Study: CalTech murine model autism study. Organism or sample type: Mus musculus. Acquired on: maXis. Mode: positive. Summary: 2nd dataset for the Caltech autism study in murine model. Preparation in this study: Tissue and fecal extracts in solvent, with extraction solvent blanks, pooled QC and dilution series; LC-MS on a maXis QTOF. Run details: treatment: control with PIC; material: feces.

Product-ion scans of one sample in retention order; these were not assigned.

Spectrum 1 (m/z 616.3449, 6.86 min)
- 286.069 | 100
- 616.348 | 84
- 171.005 | 13
- 287.071 | 12
- 268.055 | 11
- 207.006 | 10
- 243.028 | 8
- 516.307 | 8
- 613.415 | 8
- 584.279 | 7
- 419.694 | 6
- 598.328 | 6
- 322.228 | 6
- 541.821 | 6

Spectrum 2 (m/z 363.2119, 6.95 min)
- 363.214 | 100
- 361.233 | 38
- 182.040 | 9
- 207.057 | 6
- 303.226 | 6
- 227.176 | 6
- 223.144 | 5
- 287.719 | 5
- 190.124 | 5
- 348.245 | 5
- 151.106 | 5
- 194.999 | 5
- 277.224 | 4
- 313.231 | 4

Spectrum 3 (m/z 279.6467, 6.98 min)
- 184.069 | 100
- 104.107 | 52
- 228.981 | 44
- 125.000 | 31
- 131.000 | 31
- 112.989 | 27
- 167.048 | 27
- 95.083 | 26
- 240.103 | 22
- 220.147 | 20
- 161.137 | 20
- 149.029 | 19
- 154.939 | 19
- 264.061 | 19

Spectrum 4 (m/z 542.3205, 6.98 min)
- 542.323 | 100
- 483.248 | 54
- 104.106 | 51
- 498.363 | 20
- 539.321 | 16
- 146.979 | 14
- 539.818 | 13
- 484.247 | 12
- 485.258 | 8
- 507.495 | 8
- 540.383 | 8
- 86.095 | 7
- 540.174 | 6
- 498.484 | 6

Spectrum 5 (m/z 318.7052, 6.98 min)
- 307.197 | 100
- 316.205 | 20
- 307.704 | 18
- 266.172 | 16
- 248.158 | 13
- 257.163 | 12
- 305.161 | 12
- 308.193 | 11
- 211.118 | 9
- 282.140 | 8
- 97.991 | 8
- 243.213 | 8
- 145.105 | 7
- 306.184 | 7

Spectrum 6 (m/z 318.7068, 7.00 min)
- 307.198 | 100
- 307.698 | 29
- 316.706 | 26
- 266.166 | 18
- 316.205 | 18
- 282.147 | 17
- 308.193 | 15
- 95.083 | 14
- 230.149 | 14
- 295.690 | 14
- 256.141 | 13
- 294.153 | 13
- 286.137 | 13
- 284.829 | 12

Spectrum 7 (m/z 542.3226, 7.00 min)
- 483.245 | 100
- 498.360 | 91
- 542.325 | 79
- 509.995 | 38
- 451.493 | 32
- 104.105 | 31
- 484.247 | 26
- 123.045 | 24
- 347.290 | 23
- 184.072 | 22
- 389.309 | 22
- 481.327 | 21
- 506.325 | 19
- 442.821 | 18

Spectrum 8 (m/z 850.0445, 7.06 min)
- 807.997 | 100
- 846.475 | 36
- 847.472 | 30
- 850.038 | 24
- 809.003 | 15
- 675.987 | 9
- 693.994 | 7
- 845.456 | 7
- 737.289 | 5
- 762.984 | 5
- 778.388 | 5
- 543.955 | 5
- 563.980 | 5
- 228.906 | 4

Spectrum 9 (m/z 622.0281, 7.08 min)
- 622.028 | 100
- 393.973 | 18
- 478.000 | 14
- 620.458 | 11
- 109.100 | 8
- 620.367 | 8
- 619.204 | 8
- 524.501 | 7
- 126.025 | 7
- 605.392 | 7
- 139.050 | 6
- 352.934 | 6
- 151.074 | 6
- 224.151 | 5

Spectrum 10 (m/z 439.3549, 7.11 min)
- 439.361 | 100
- 203.178 | 24
- 205.191 | 21
- 187.146 | 16
- 191.180 | 16
- 201.162 | 14
- 149.131 | 12
- 93.070 | 11
- 419.311 | 11
- 119.086 | 10
- 193.121 | 10
- 391.166 | 10
- 127.113 | 9
- 137.129 | 8

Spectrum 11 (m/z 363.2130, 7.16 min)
- 363.215 | 100
- 354.195 | 10
- 151.890 | 9
- 361.195 | 8
- 361.230 | 8
- 119.076 | 8
- 347.170 | 7
- 316.184 | 6
- 337.196 | 6
- 93.067 | 6
- 247.170 | 6
- 259.119 | 6
- 346.309 | 6
- 343.091 | 6

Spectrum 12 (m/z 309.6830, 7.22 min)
- 266.155 | 100
- 257.148 | 96
- 184.071 | 64
- 286.166 | 63
- 248.145 | 60
- 277.163 | 42
- 122.103 | 37
- 308.145 | 36
- 212.105 | 35
- 135.118 | 34
- 81.069 | 33
- 197.046 | 33
- 245.108 | 32
- 149.130 | 31

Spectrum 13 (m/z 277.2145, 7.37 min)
- 277.213 | 100
- 266.151 | 16
- 189.139 | 14
- 165.035 | 13
- 212.957 | 12
- 163.145 | 11
- 237.019 | 11
- 95.088 | 10
- 168.091 | 10
- 194.959 | 10
- 121.099 | 9
- 167.043 | 9
- 203.929 | 9
- 119.080 | 9

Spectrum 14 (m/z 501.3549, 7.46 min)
- 501.353 | 100
- 499.371 | 17
- 184.073 | 6
- 482.308 | 6
- 498.307 | 6
- 103.041 | 6
- 498.334 | 5
- 498.432 | 5
- 207.177 | 4
- 482.202 | 4
- 361.275 | 4
- 266.045 | 4
- 413.120 | 4
- 194.089 | 4

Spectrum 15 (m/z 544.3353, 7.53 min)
- 544.339 | 100
- 485.263 | 45
- 507.499 | 25
- 498.490 | 17
- 104.107 | 15
- 146.982 | 14
- 248.073 | 14
- 486.272 | 10
- 542.342 | 10
- 507.997 | 8
- 519.016 | 8
- 541.323 | 8
- 121.099 | 7
- 181.082 | 7

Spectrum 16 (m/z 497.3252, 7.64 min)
- 497.323 | 100
- 155.010 | 8
- 184.072 | 7
- 494.388 | 5
- 495.346 | 5
- 349.677 | 5
- 248.245 | 5
- 271.139 | 4
- 332.289 | 4
- 223.965 | 4
- 190.087 | 4
- 246.016 | 4
- 485.808 | 4
- 495.313 | 4

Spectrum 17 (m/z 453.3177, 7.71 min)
- 453.323 | 100
- 173.132 | 28
- 248.057 | 24
- 133.098 | 20
- 180.032 | 15
- 326.393 | 15
- 390.689 | 14
- 168.985 | 13
- 193.096 | 13
- 217.205 | 13
- 76.041 | 13
- 249.019 | 13
- 149.010 | 13
- 435.338 | 13

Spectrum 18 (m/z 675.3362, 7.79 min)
- 317.062 | 100
- 281.041 | 29
- 173.019 | 10
- 207.004 | 9
- 243.032 | 8
- 673.433 | 6
- 672.460 | 6
- 109.029 | 5
- 174.025 | 5
- 422.283 | 5
- 657.534 | 4
- 195.006 | 4
- 318.072 | 4
- 171.004 | 4

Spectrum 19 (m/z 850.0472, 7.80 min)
- 807.999 | 100
- 850.053 | 27
- 809.018 | 19
- 675.982 | 18
- 808.979 | 10
- 385.277 | 10
- 245.934 | 10
- 753.414 | 9
- 543.954 | 7
- 441.313 | 6
- 655.982 | 6
- 563.965 | 6
- 386.289 | 6
- 846.431 | 6

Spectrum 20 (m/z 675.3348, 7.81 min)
- 317.063 | 100
- 318.062 | 20
- 98.987 | 17
- 207.000 | 15
- 173.021 | 15
- 127.036 | 12
- 281.037 | 12
- 225.017 | 11
- 672.433 | 9
- 155.011 | 8
- 442.021 | 7
- 279.231 | 7
- 341.275 | 7
- 106.055 | 6

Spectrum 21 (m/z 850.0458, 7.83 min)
- 808.000 | 100
- 850.051 | 33
- 809.001 | 17
- 675.989 | 14
- 807.877 | 8
- 846.517 | 5
- 728.387 | 5
- 695.992 | 4
- 846.941 | 4

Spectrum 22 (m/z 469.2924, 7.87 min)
- 155.010 | 100
- 469.294 | 58
- 229.045 | 47
- 98.986 | 27
- 173.022 | 20
- 395.258 | 19
- 297.278 | 15
- 205.156 | 10
- 425.341 | 9
- 466.384 | 8
- 467.362 | 8
- 119.084 | 7
- 407.321 | 6
- 425.277 | 6

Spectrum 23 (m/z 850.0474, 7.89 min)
- 808.001 | 100
- 850.042 | 29
- 809.007 | 22
- 563.982 | 9
- 395.280 | 7
- 543.958 | 7
- 675.978 | 7
- 244.919 | 6
- 245.938 | 6
- 339.282 | 6
- 451.961 | 6
- 458.077 | 5
- 486.888 | 5
- 504.270 | 4

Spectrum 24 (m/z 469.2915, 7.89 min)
- 155.010 | 100
- 469.295 | 92
- 229.046 | 87
- 173.018 | 24
- 395.251 | 21
- 98.983 | 20
- 297.280 | 11
- 83.087 | 9
- 230.050 | 6
- 97.101 | 5
- 467.308 | 5
- 221.223 | 5

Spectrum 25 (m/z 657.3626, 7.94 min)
- 317.062 | 100
- 207.004 | 27
- 281.043 | 13
- 155.010 | 12
- 318.064 | 12
- 243.030 | 12
- 173.016 | 11
- 565.307 | 11
- 183.007 | 8
- 225.014 | 8
- 657.366 | 6
- 208.007 | 6
- 127.039 | 6
- 299.050 | 5

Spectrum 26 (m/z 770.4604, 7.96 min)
- 770.464 | 100
- 752.452 | 51
- 145.058 | 32
- 623.413 | 25
- 678.416 | 14
- 677.420 | 12
- 520.383 | 11
- 204.109 | 10
- 753.445 | 10
- 485.358 | 10
- 677.347 | 10
- 754.459 | 10
- 137.061 | 10
- 354.176 | 10

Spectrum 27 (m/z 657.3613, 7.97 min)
- 317.063 | 100
- 207.005 | 28
- 565.316 | 16
- 281.042 | 15
- 318.064 | 14
- 155.008 | 11
- 173.022 | 10
- 109.028 | 8
- 127.037 | 7
- 245.042 | 5
- 225.012 | 5
- 171.005 | 4
- 243.028 | 4

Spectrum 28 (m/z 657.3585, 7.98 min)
- 317.062 | 100
- 281.040 | 16
- 565.326 | 16
- 207.005 | 16
- 318.069 | 14
- 173.019 | 10
- 155.011 | 10
- 225.013 | 10
- 566.325 | 7
- 657.366 | 7
- 171.004 | 5
- 319.061 | 4
- 363.255 | 4

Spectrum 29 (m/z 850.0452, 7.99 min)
- 807.998 | 100
- 850.051 | 26
- 675.986 | 12
- 385.276 | 7
- 809.011 | 6
- 317.932 | 5
- 809.998 | 4
- 403.288 | 4

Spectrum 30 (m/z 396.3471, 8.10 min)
- 350.342 | 100
- 396.349 | 81
- 183.038 | 71
- 98.984 | 31
- 351.346 | 30
- 155.008 | 22
- 111.086 | 16
- 97.092 | 15
- 135.114 | 15
- 358.772 | 13
- 251.028 | 12
- 394.237 | 12
- 388.235 | 11
- 115.056 | 11

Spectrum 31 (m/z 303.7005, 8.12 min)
- 292.190 | 100
- 292.696 | 37
- 251.166 | 16
- 179.056 | 15
- 289.688 | 13
- 281.176 | 12
- 97.989 | 12
- 290.190 | 11
- 263.177 | 10
- 260.175 | 10
- 272.182 | 10
- 293.192 | 9
- 147.118 | 9
- 301.199 | 8

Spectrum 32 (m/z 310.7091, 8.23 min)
- 299.198 | 100
- 240.164 | 67
- 299.704 | 57
- 231.156 | 25
- 308.202 | 23
- 300.208 | 21
- 249.166 | 19
- 287.695 | 17
- 116.004 | 13
- 309.128 | 12
- 308.713 | 11
- 97.991 | 10
- 135.114 | 10
- 211.145 | 9

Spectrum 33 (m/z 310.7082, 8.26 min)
- 299.202 | 100
- 240.164 | 87
- 299.701 | 51
- 231.159 | 39
- 308.205 | 30
- 300.206 | 19
- 249.166 | 18
- 308.706 | 14
- 121.103 | 13
- 296.698 | 12
- 258.175 | 12
- 201.160 | 10
- 287.692 | 10
- 109.101 | 10

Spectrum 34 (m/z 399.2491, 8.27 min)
- 399.249 | 100
- 175.153 | 9
- 183.024 | 6
- 85.031 | 5
- 378.376 | 5
- 397.242 | 5
- 397.304 | 5
- 397.360 | 4
- 217.197 | 4
- 319.266 | 4
- 149.057 | 4
- 273.220 | 4
- 338.334 | 4
- 109.101 | 4

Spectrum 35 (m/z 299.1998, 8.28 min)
- 299.200 | 100
- 240.162 | 36
- 249.167 | 34
- 231.160 | 24
- 234.149 | 12
- 251.152 | 11
- 297.195 | 11
- 287.690 | 10
- 212.132 | 9
- 296.710 | 9
- 290.260 | 8
- 124.114 | 8
- 202.130 | 8
- 258.176 | 8

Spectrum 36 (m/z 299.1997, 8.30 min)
- 240.162 | 100
- 299.202 | 88
- 231.158 | 45
- 249.164 | 43
- 121.098 | 35
- 97.992 | 27
- 113.963 | 23
- 288.200 | 23
- 81.068 | 21
- 227.184 | 21
- 287.697 | 21
- 239.143 | 20
- 155.094 | 18
- 248.148 | 18

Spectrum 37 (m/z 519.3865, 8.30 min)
- 487.366 | 100
- 481.363 | 84
- 496.366 | 75
- 487.867 | 74
- 498.876 | 64
- 517.293 | 63
- 499.376 | 44
- 507.875 | 41
- 496.871 | 36
- 441.376 | 28
- 508.378 | 23
- 488.370 | 22
- 423.361 | 21
- 499.866 | 19

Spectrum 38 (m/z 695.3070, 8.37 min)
- 563.261 | 100
- 695.309 | 62
- 564.270 | 30
- 565.282 | 12
- 504.252 | 8
- 445.236 | 6
- 563.201 | 5
- 693.484 | 5
- 563.135 | 4

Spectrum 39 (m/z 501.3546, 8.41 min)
- 501.352 | 100
- 499.325 | 25
- 177.052 | 6
- 76.885 | 5
- 119.083 | 5
- 312.165 | 4
- 348.744 | 4
- 350.205 | 4
- 261.155 | 4
- 480.741 | 4
- 498.365 | 4
- 463.330 | 4
- 153.126 | 3
- 284.161 | 3

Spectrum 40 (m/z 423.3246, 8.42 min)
- 423.328 | 100
- 421.293 | 47
- 191.180 | 38
- 189.164 | 36
- 183.041 | 31
- 187.147 | 31
- 137.057 | 29
- 219.136 | 28
- 121.101 | 27
- 149.128 | 27
- 421.380 | 27
- 163.075 | 26
- 405.344 | 26
- 147.117 | 25

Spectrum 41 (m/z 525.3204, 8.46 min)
- 353.302 | 100
- 354.305 | 17
- 173.021 | 15
- 489.299 | 12
- 507.313 | 8
- 508.309 | 7
- 98.982 | 5
- 247.055 | 5
- 95.088 | 4
- 155.012 | 4
- 355.305 | 4

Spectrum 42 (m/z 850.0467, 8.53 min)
- 808.001 | 100
- 850.047 | 47
- 808.995 | 18
- 675.989 | 15
- 385.271 | 12
- 245.937 | 11
- 471.979 | 6
- 373.274 | 5
- 523.966 | 5
- 431.949 | 5
- 299.919 | 5
- 247.933 | 5
- 311.251 | 4
- 764.234 | 4

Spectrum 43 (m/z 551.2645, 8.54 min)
- 551.265 | 100
- 523.270 | 23
- 527.997 | 10
- 115.965 | 9
- 524.272 | 9
- 451.248 | 6
- 495.274 | 6
- 435.217 | 5
- 537.996 | 5
- 549.310 | 5
- 177.054 | 5
- 508.268 | 5
- 423.265 | 4
- 535.335 | 4

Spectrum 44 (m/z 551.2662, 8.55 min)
- 551.265 | 100
- 548.311 | 11
- 523.269 | 8
- 463.207 | 7
- 435.217 | 5
- 423.257 | 5
- 508.237 | 5
- 549.335 | 4
- 507.248 | 4
- 536.235 | 4
- 549.300 | 4
- 524.292 | 4
- 540.489 | 4
- 407.219 | 3

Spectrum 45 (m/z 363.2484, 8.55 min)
- 363.248 | 100
- 322.272 | 18
- 360.184 | 13
- 297.749 | 11
- 223.094 | 11
- 361.241 | 9
- 152.099 | 9
- 278.147 | 9
- 255.133 | 8
- 157.103 | 7
- 240.093 | 7
- 316.157 | 7
- 326.874 | 7
- 86.095 | 6

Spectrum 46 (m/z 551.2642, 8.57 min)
- 551.268 | 100
- 523.266 | 15
- 536.994 | 15
- 435.219 | 12
- 436.229 | 10
- 495.279 | 9
- 184.073 | 8
- 548.306 | 8
- 393.209 | 7
- 527.991 | 6
- 451.250 | 5
- 548.417 | 5
- 535.234 | 5
- 419.190 | 5

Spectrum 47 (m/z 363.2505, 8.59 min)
- 363.248 | 100
- 361.235 | 17
- 322.272 | 16
- 361.144 | 12
- 121.073 | 11
- 137.057 | 9
- 361.287 | 9
- 324.193 | 8
- 320.750 | 8
- 321.251 | 8
- 149.022 | 7
- 285.102 | 7
- 137.046 | 6
- 142.074 | 6

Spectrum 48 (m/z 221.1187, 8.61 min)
- 221.121 | 100
- 149.004 | 23
- 149.075 | 16
- 185.031 | 15
- 142.075 | 14
- 136.028 | 11
- 207.122 | 11
- 217.150 | 11
- 79.056 | 10
- 86.977 | 10
- 81.066 | 9
- 131.000 | 9
- 91.055 | 8
- 137.921 | 8

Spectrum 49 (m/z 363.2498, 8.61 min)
- 363.249 | 100
- 361.231 | 50
- 326.143 | 11
- 265.174 | 10
- 83.052 | 8
- 297.107 | 8
- 317.701 | 8
- 137.059 | 7
- 118.074 | 7
- 322.248 | 7
- 322.283 | 7
- 189.127 | 6
- 224.148 | 6
- 269.988 | 6

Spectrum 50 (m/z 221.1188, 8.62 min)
- 221.118 | 100
- 205.128 | 23
- 149.010 | 16
- 148.087 | 15
- 167.026 | 14
- 203.110 | 14
- 94.073 | 14
- 127.051 | 11
- 189.148 | 11
- 75.974 | 11
- 139.946 | 10
- 184.102 | 10
- 139.076 | 10
- 171.106 | 10

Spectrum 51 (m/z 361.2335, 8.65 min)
- 361.236 | 100
- 341.270 | 11
- 342.274 | 8
- 189.127 | 7
- 155.008 | 7
- 351.262 | 7
- 137.138 | 7
- 266.148 | 6
- 85.102 | 6
- 338.369 | 6
- 159.087 | 6
- 359.298 | 6
- 233.101 | 5
- 359.244 | 5

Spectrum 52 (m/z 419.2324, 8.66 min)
- 419.233 | 100
- 95.086 | 21
- 320.150 | 21
- 335.169 | 19
- 363.172 | 18
- 155.008 | 17
- 345.158 | 16
- 319.142 | 16
- 295.245 | 14
- 391.236 | 14
- 374.250 | 13
- 254.144 | 12
- 305.164 | 12
- 263.116 | 12

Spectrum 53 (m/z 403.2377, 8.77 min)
- 403.238 | 100
- 401.266 | 36
- 188.106 | 24
- 228.138 | 16
- 373.192 | 14
- 202.122 | 13
- 388.216 | 10
- 174.090 | 8
- 213.112 | 8
- 347.175 | 6
- 359.176 | 5
- 345.158 | 4
- 176.107 | 4
- 387.206 | 4

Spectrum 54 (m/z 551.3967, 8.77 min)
- 374.260 | 100
- 374.761 | 26
- 337.204 | 17
- 243.143 | 15
- 206.128 | 10
- 149.010 | 10
- 112.026 | 8
- 131.000 | 7
- 375.255 | 7
- 197.121 | 7
- 319.200 | 7
- 355.213 | 7
- 263.235 | 5
- 167.030 | 5

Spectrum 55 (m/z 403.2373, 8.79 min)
- 403.237 | 100
- 401.266 | 55
- 228.138 | 10
- 188.107 | 9
- 202.123 | 5
- 174.091 | 4
- 388.215 | 3
- 216.138 | 3
- 151.075 | 3
- 176.107 | 3
- 373.191 | 2
- 387.205 | 2

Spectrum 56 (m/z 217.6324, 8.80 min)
- 206.123 | 100
- 197.120 | 78
- 149.010 | 76
- 167.021 | 43
- 131.002 | 29
- 123.118 | 15
- 95.084 | 14
- 133.099 | 10
- 121.098 | 10
- 192.121 | 10
- 197.093 | 9
- 187.120 | 8
- 162.139 | 8
- 157.026 | 8

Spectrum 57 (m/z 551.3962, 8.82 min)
- 374.258 | 100
- 374.759 | 51
- 337.204 | 23
- 551.400 | 14
- 375.264 | 9
- 206.126 | 7
- 197.121 | 7
- 338.205 | 6
- 149.012 | 6
- 243.144 | 6
- 319.196 | 5
- 131.001 | 5

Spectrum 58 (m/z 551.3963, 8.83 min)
- 374.257 | 100
- 374.760 | 41
- 337.204 | 24
- 551.396 | 13
- 375.262 | 8
- 149.012 | 5
- 243.141 | 5
- 206.124 | 4
- 319.199 | 4
- 197.118 | 4
- 338.204 | 4

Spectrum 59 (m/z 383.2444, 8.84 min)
- 263.239 | 100
- 381.346 | 52
- 335.163 | 49
- 81.068 | 40
- 337.268 | 32
- 383.245 | 29
- 157.017 | 26
- 149.130 | 25
- 189.009 | 23
- 334.166 | 23
- 121.101 | 22
- 203.179 | 21
- 277.175 | 21
- 95.083 | 20

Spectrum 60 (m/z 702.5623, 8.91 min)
- 348.286 | 100
- 377.265 | 62
- 349.292 | 22
- 378.268 | 16
- 347.252 | 7
- 355.258 | 7
- 348.231 | 5
- 671.522 | 5

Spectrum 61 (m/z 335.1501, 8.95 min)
- 335.152 | 100
- 189.005 | 30
- 203.017 | 21
- 174.990 | 18
- 197.047 | 18
- 227.060 | 17
- 333.160 | 17
- 317.180 | 16
- 213.012 | 14
- 163.006 | 14
- 153.991 | 13
- 167.008 | 13
- 114.140 | 13
- 198.985 | 13

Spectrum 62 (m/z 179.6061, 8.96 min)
- 168.098 | 100
- 177.103 | 91
- 137.922 | 18
- 93.066 | 12
- 150.085 | 12
- 159.093 | 12
- 169.102 | 12
- 155.931 | 11
- 95.086 | 10
- 139.988 | 9
- 116.971 | 9
- 121.102 | 9
- 155.074 | 8
- 155.110 | 8

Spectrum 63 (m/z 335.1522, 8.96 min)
- 335.149 | 100
- 225.040 | 71
- 140.982 | 40
- 189.002 | 37
- 279.085 | 31
- 333.152 | 28
- 182.992 | 19
- 243.049 | 17
- 193.046 | 16
- 295.875 | 16
- 227.031 | 15
- 333.235 | 15
- 191.001 | 14
- 289.098 | 13

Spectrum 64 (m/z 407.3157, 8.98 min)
- 123.044 | 100
- 389.300 | 71
- 405.322 | 22
- 317.185 | 18
- 313.249 | 12
- 193.119 | 12
- 390.310 | 11
- 245.147 | 10
- 361.318 | 10
- 335.186 | 10
- 405.286 | 10
- 151.068 | 9
- 180.952 | 9
- 405.739 | 9

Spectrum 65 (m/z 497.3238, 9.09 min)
- 155.009 | 100
- 497.326 | 68
- 229.046 | 39
- 98.985 | 22
- 173.020 | 18
- 83.086 | 15
- 156.013 | 9
- 495.347 | 8
- 138.060 | 7
- 214.095 | 7
- 484.315 | 6
- 489.387 | 6
- 178.974 | 6
- 137.058 | 5

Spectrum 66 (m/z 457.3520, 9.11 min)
- 457.348 | 100
- 411.364 | 36
- 439.357 | 26
- 331.216 | 21
- 135.113 | 13
- 189.167 | 11
- 163.149 | 10
- 404.293 | 10
- 231.210 | 10
- 210.118 | 9
- 412.356 | 9
- 191.177 | 9
- 115.037 | 8
- 415.233 | 8

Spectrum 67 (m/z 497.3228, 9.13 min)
- 155.010 | 100
- 497.327 | 67
- 229.047 | 42
- 98.984 | 33
- 137.059 | 20
- 173.018 | 15
- 495.305 | 10
- 480.317 | 9
- 123.118 | 8
- 495.347 | 8
- 389.336 | 6
- 484.308 | 6
- 109.098 | 6
- 138.066 | 5

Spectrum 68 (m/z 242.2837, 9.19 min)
- 242.281 | 100
- 113.096 | 7
- 183.033 | 7
- 212.896 | 7
- 85.102 | 7
- 151.072 | 5
- 143.025 | 5
- 186.967 | 4

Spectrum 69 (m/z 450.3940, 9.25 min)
- 137.058 | 100
- 389.341 | 79
- 390.343 | 20
- 389.284 | 7
- 138.061 | 6
- 450.400 | 5

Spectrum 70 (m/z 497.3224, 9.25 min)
- 497.326 | 100
- 155.010 | 74
- 98.984 | 54
- 229.046 | 42
- 495.328 | 42
- 173.020 | 41
- 453.338 | 38
- 423.284 | 36
- 478.362 | 30
- 494.361 | 17
- 454.340 | 14
- 462.164 | 12
- 494.306 | 12
- 479.362 | 12

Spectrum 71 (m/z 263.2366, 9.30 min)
- 263.233 | 100
- 81.067 | 12
- 245.227 | 12
- 251.164 | 11
- 121.102 | 10
- 175.149 | 10
- 201.135 | 9
- 147.119 | 7
- 254.940 | 7
- 123.118 | 7
- 135.115 | 7
- 111.079 | 7
- 149.129 | 7
- 109.099 | 6

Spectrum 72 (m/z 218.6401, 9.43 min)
- 207.134 | 100
- 167.024 | 80
- 149.012 | 74
- 131.000 | 54
- 97.103 | 27
- 135.111 | 20
- 209.134 | 20
- 81.073 | 13
- 122.102 | 12
- 116.987 | 12
- 148.966 | 12
- 216.134 | 12
- 176.957 | 11
- 133.069 | 10

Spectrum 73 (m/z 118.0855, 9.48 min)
- 118.086 | 100
- 117.958 | 14
- 116.987 | 4
- 118.121 | 4
- 116.969 | 3

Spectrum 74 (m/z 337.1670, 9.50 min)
- 337.165 | 100
- 174.988 | 23
- 189.004 | 23
- 203.020 | 11
- 243.049 | 9
- 130.996 | 8
- 335.157 | 8
- 198.999 | 7
- 95.088 | 7
- 176.984 | 7
- 185.013 | 7
- 199.029 | 6
- 169.011 | 6
- 190.999 | 5

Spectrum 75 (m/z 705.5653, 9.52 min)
- 349.270 | 100
- 350.274 | 21
- 379.282 | 11
- 184.071 | 10

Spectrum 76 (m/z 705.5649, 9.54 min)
- 349.271 | 100
- 350.274 | 20
- 184.072 | 12
- 379.282 | 10

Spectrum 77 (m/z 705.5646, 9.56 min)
- 349.270 | 100
- 350.274 | 19
- 184.072 | 19
- 379.281 | 10
- 703.575 | 4

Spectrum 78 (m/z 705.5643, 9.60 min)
- 349.271 | 100
- 184.072 | 81
- 703.575 | 26
- 350.276 | 25
- 379.281 | 12
- 349.225 | 8
- 185.074 | 6
- 380.288 | 4

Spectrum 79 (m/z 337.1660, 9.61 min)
- 337.166 | 100
- 140.983 | 38
- 189.002 | 33
- 203.021 | 27
- 265.256 | 17
- 199.030 | 16
- 181.026 | 16
- 215.028 | 16
- 202.997 | 16
- 148.973 | 15
- 184.989 | 14
- 152.998 | 13
- 169.015 | 13
- 181.051 | 13

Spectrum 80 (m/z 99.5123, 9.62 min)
- 97.009 | 100
- 88.006 | 27
- 98.009 | 18
- 87.005 | 16
- 92.949 | 15
- 97.133 | 7

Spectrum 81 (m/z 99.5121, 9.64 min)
- 97.010 | 100
- 98.005 | 86
- 97.024 | 41
- 92.944 | 40
- 88.022 | 39
- 97.102 | 34
- 88.008 | 17

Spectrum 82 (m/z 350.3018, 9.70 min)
- 350.304 | 100
- 184.074 | 17
- 311.749 | 13
- 280.929 | 9
- 317.095 | 9
- 271.752 | 9
- 337.732 | 9
- 330.659 | 8
- 159.114 | 8
- 271.090 | 7
- 308.177 | 7
- 180.978 | 7
- 304.125 | 6
- 189.085 | 6

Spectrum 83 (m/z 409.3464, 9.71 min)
- 409.344 | 100
- 145.097 | 27
- 245.193 | 23
- 191.178 | 23
- 337.206 | 22
- 199.148 | 22
- 205.154 | 21
- 362.256 | 20
- 177.154 | 18
- 371.282 | 18
- 323.164 | 16
- 162.134 | 14
- 363.303 | 14
- 131.085 | 14

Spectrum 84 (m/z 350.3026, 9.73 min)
- 350.304 | 100
- 256.967 | 14
- 264.262 | 13
- 159.115 | 10
- 174.995 | 10
- 259.074 | 10
- 339.231 | 10
- 109.100 | 9
- 147.113 | 9
- 99.986 | 8
- 162.122 | 8
- 254.048 | 8
- 184.074 | 8
- 333.304 | 8

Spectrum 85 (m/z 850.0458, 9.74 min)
- 808.000 | 100
- 850.044 | 48
- 385.274 | 39
- 808.994 | 21
- 675.970 | 10
- 386.273 | 10
- 583.969 | 10
- 655.973 | 8
- 184.068 | 7
- 245.934 | 6
- 807.836 | 6
- 563.963 | 5
- 676.991 | 5
- 543.971 | 5

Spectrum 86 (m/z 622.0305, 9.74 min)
- 622.022 | 100
- 619.360 | 22
- 211.042 | 10
- 95.088 | 10
- 477.992 | 10
- 224.982 | 9
- 586.538 | 9
- 287.948 | 8
- 136.999 | 8
- 558.012 | 8
- 620.211 | 8
- 351.965 | 7
- 157.103 | 7
- 204.976 | 7

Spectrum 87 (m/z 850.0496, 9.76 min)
- 808.002 | 100
- 850.047 | 42
- 385.270 | 30
- 808.999 | 20
- 386.282 | 11
- 675.973 | 10
- 543.961 | 8
- 385.220 | 7
- 305.242 | 6
- 348.987 | 5
- 693.999 | 5
- 831.491 | 5
- 804.947 | 4
- 274.093 | 4

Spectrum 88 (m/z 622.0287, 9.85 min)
- 622.030 | 100
- 477.996 | 12
- 353.176 | 11
- 619.383 | 10
- 247.929 | 9
- 336.258 | 7
- 619.352 | 7
- 413.973 | 7
- 618.917 | 7
- 356.091 | 6
- 384.292 | 6
- 394.284 | 6
- 159.116 | 6
- 388.751 | 6

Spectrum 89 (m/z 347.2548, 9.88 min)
- 347.257 | 100
- 345.208 | 14
- 236.982 | 9
- 105.031 | 8
- 159.113 | 7
- 314.984 | 7
- 336.748 | 7
- 178.897 | 6
- 123.119 | 6
- 324.831 | 5
- 172.085 | 5
- 192.965 | 5
- 199.073 | 5
- 279.917 | 5

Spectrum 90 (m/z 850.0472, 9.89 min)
- 808.003 | 100
- 850.043 | 42
- 385.269 | 40
- 809.008 | 19
- 831.499 | 13
- 386.279 | 11
- 675.982 | 9
- 119.088 | 7
- 91.054 | 6
- 452.930 | 6
- 340.937 | 6
- 293.222 | 6
- 694.001 | 5
- 184.069 | 5

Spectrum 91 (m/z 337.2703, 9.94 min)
- 337.268 | 100
- 304.200 | 13
- 85.101 | 10
- 335.225 | 10
- 225.075 | 9
- 147.116 | 9
- 213.136 | 8
- 273.069 | 8
- 151.100 | 8
- 111.979 | 7
- 292.192 | 7
- 283.252 | 7
- 153.127 | 7
- 157.027 | 7
